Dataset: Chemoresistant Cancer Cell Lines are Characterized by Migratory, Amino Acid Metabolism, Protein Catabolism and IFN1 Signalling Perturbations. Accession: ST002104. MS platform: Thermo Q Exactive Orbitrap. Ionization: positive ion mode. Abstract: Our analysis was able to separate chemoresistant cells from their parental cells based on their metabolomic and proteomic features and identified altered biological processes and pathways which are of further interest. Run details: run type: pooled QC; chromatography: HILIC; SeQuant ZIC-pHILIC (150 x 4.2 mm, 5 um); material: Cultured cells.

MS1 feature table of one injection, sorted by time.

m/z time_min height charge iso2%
542.069 13.71 2.8e6 - -
491.180 13.71 2.5e6 - -
98.984 13.71 2.1e6 - -
185.077 13.73 2.5e6 - -
333.565 13.73 2.1e6 - -
438.059 13.73 2.1e6 - -
90.055 13.73 2.0e6 - -
284.133 13.73 1.9e6 - -
258.154 13.74 5.4e6 - -
792.060 13.74 2.7e6 - -
446.160 13.76 2.2e6 - -
168.077 13.76 9.0e5 - -
198.975 13.77 2.8e6 - -
448.057 13.77 1.6e6 - -
469.198 13.77 1.4e6 - -
86.097 13.79 4.8e6 - -
98.984 13.79 3.6e6 - -
515.213 13.79 2.4e6 - -
451.990 13.79 1.8e6 - -
166.062 13.79 1.4e6 - -
362.083 13.80 3.5e6 - -
219.134 13.80 1.1e6 - -
342.066 13.82 3.9e6 - -
470.038 13.82 3.4e6 - -
532.039 13.82 2.0e6 - -
283.110 13.82 1.7e6 - -
616.019 13.82 1.2e6 - -
280.060 13.83 4.4e6 - -
408.037 13.83 2.6e6 - -
280.133 13.83 1.7e6 - -
306.089 13.83 1.2e6 - -
92.058 13.83 9.8e5 - -
261.118 13.85 3.8e6 - -
280.066 13.85 3.2e6 - -
273.094 13.85 3.0e6 - -
261.605 13.85 2.1e6 - -
184.066 13.85 1.4e6 - -
448.175 13.86 3.7e6 - -
386.056 13.86 3.1e6 - -
554.020 13.86 1.8e6 - -
235.080 13.86 1.7e6 - -
783.984 13.86 1.3e6 - -
700.001 13.89 2.5e6 - -
283.818 13.89 1.3e6 - -
168.077 13.91 1.1e6 - -
284.133 13.91 1.1e6 - -
361.058 13.91 1.1e6 - -
196.884 13.91 9.5e5 - -
227.050 13.92 3.1e6 - -
147.022 13.92 1.1e6 - -
170.058 13.94 3.6e6 - -
144.992 13.94 2.1e6 - -
681.515 13.94 1.0e6 - -
191.103 13.95 1.5e6 - -
236.073 13.95 1.0e6 - -
165.076 13.95 9.3e5 - -
183.086 13.97 5.2e6 - -
310.132 13.97 4.4e6 1 -
331.111 13.97 1.4e6 - -
349.117 13.98 1.1e6 - -
291.118 14.00 1.7e6 - -
323.850 14.01 1.1e6 - -
124.087 14.01 1.1e6 - -
281.820 14.01 1.0e6 - -
174.087 14.03 2.5e6 - -
144.973 14.03 2.2e6 - -
402.144 14.03 1.7e6 - -
144.963 14.03 1.6e6 - -
152.948 14.03 1.1e6 - -
141.114 14.03 9.7e5 - -
175.119 14.03 8.3e5 - -
171.096 14.04 1.8e6 - -
325.848 14.04 1.6e6 - -
328.842 14.04 1.6e6 - -
502.711 14.04 8.5e5 - -
130.967 14.06 3.4e6 - -
177.069 14.06 2.7e6 - -
145.002 14.06 1.7e6 - -
261.144 14.06 1.6e6 - -
210.899 14.06 9.4e5 - -
128.962 14.07 1.9e6 - -
621.856 14.07 1.8e6 - -
148.043 14.07 1.4e6 - -
146.990 14.07 1.0e6 - -
273.041 14.07 1.0e6 - -
358.893 14.09 2.8e6 - -
128.944 14.09 1.6e6 - -
144.960 14.09 1.3e6 - -
202.069 14.09 1.3e6 - -
145.028 14.09 8.9e5 - -
144.970 14.10 2.6e6 - -
144.998 14.10 2.1e6 - -
758.819 14.10 1.6e6 - -
128.967 14.10 1.6e6 - -
128.936 14.10 1.3e6 - -
915.793 14.10 1.1e6 - -
146.968 14.10 1.1e6 - -
453.846 14.10 1.0e6 - -
801.813 14.12 1.2e6 - -
106.086 14.12 1.1e6 - -
238.915 14.12 1.0e6 - -
229.118 14.12 9.5e5 - -
121.966 14.13 4.6e6 - -
144.994 14.13 2.5e6 - -
676.810 14.13 2.4e6 - -
789.820 14.13 1.4e6 - -
831.811 14.13 1.3e6 - -
146.993 14.13 1.1e6 - -
220.082 14.13 1.1e6 - -
263.074 14.13 1.0e6 - -
251.124 14.15 3.0e6 - -
552.810 14.15 2.1e6 - -
306.062 14.15 2.0e6 - -
381.903 14.15 1.2e6 - -
527.887 14.16 1.7e6 - -
169.949 14.16 1.2e6 - -
341.764 14.16 9.2e5 - -
563.892 14.16 9.0e5 - -
282.119 14.18 3.5e6 - -
1136.740 14.18 2.6e6 - -
372.011 14.18 1.1e6 - -
528.888 14.18 1.1e6 - -
95.061 14.18 9.7e5 - -
1030.776 14.19 3.6e6 - -
946.793 14.19 3.5e6 - -
968.776 14.19 3.0e6 - -
1114.758 14.19 2.4e6 - -
370.013 14.19 2.3e6 - -
145.004 14.19 1.8e6 - -
705.837 14.19 1.8e6 - -
747.829 14.19 1.6e6 - -
144.967 14.19 1.5e6 - -
128.940 14.19 1.1e6 - -
1198.738 14.19 1.1e6 - -
144.937 14.19 9.9e5 - -
86.060 14.19 8.2e5 - -
1220.721 14.21 2.0e6 - -
663.847 14.21 2.0e6 - -
217.129 14.21 1.7e6 - -
114.055 14.21 9.1e5 - -
362.241 14.22 4.9e6 2 -
508.846 14.22 2.9e6 - -
1052.758 14.22 2.7e6 - -
906.773 14.22 1.8e6 - -
154.048 14.22 1.3e6 - -
590.856 14.22 1.1e6 - -
275.914 14.22 1.1e6 - -
926.782 14.22 1.1e6 - -
252.108 14.22 8.6e5 - -
592.831 14.24 2.3e6 - -
216.022 14.24 2.2e6 - -
769.809 14.24 1.7e6 - -
614.810 14.24 1.4e6 - -
654.829 14.27 5.4e6 - -
862.811 14.27 4.0e6 - -
738.810 14.27 3.1e6 - -
822.792 14.27 2.5e6 - -
319.903 14.27 1.2e6 - -
340.238 14.27 9.9e5 - -
760.791 14.27 8.5e5 - -
235.025 14.30 3.7e6 - -
208.938 14.30 3.2e6 - -
130.958 14.30 2.2e6 - -
128.971 14.30 1.7e6 - -
325.956 14.31 4.4e6 - -
132.846 14.31 4.1e6 - -
129.957 14.31 3.7e6 - -
790.926 14.31 1.6e6 - -
812.907 14.31 1.5e6 - -
237.023 14.31 1.4e6 - -
595.948 14.33 2.4e6 - -
530.829 14.33 1.5e6 - -
980.872 14.33 1.5e6 - -
489.988 14.33 1.1e6 - -
636.792 14.33 8.6e5 - -
282.005 14.34 5.1e6 - -
131.313 14.34 5.0e6 - -
427.987 14.34 2.2e6 - -
896.888 14.34 1.3e6 - -
132.849 14.36 5.0e6 - -
706.945 14.36 2.1e6 - -
741.932 14.36 1.9e6 - -
248.996 14.36 1.9e6 - -
690.804 14.36 1.6e6 - -
438.833 14.36 1.5e6 - -
657.951 14.36 1.5e6 - -
285.128 14.38 5.1e6 - -
87.079 14.38 3.4e6 - -
560.964 14.38 3.1e6 - -
344.005 14.38 2.6e6 - -
321.997 14.38 1.9e6 - -
365.987 14.38 1.5e6 - -
309.017 14.39 5.0e6 - -
225.035 14.39 4.8e6 - -
522.841 14.39 2.9e6 - -
606.823 14.39 2.8e6 - -
668.823 14.39 2.5e6 - -
460.840 14.39 2.1e6 - -
573.968 14.39 2.0e6 - -
273.992 14.39 1.8e6 - -
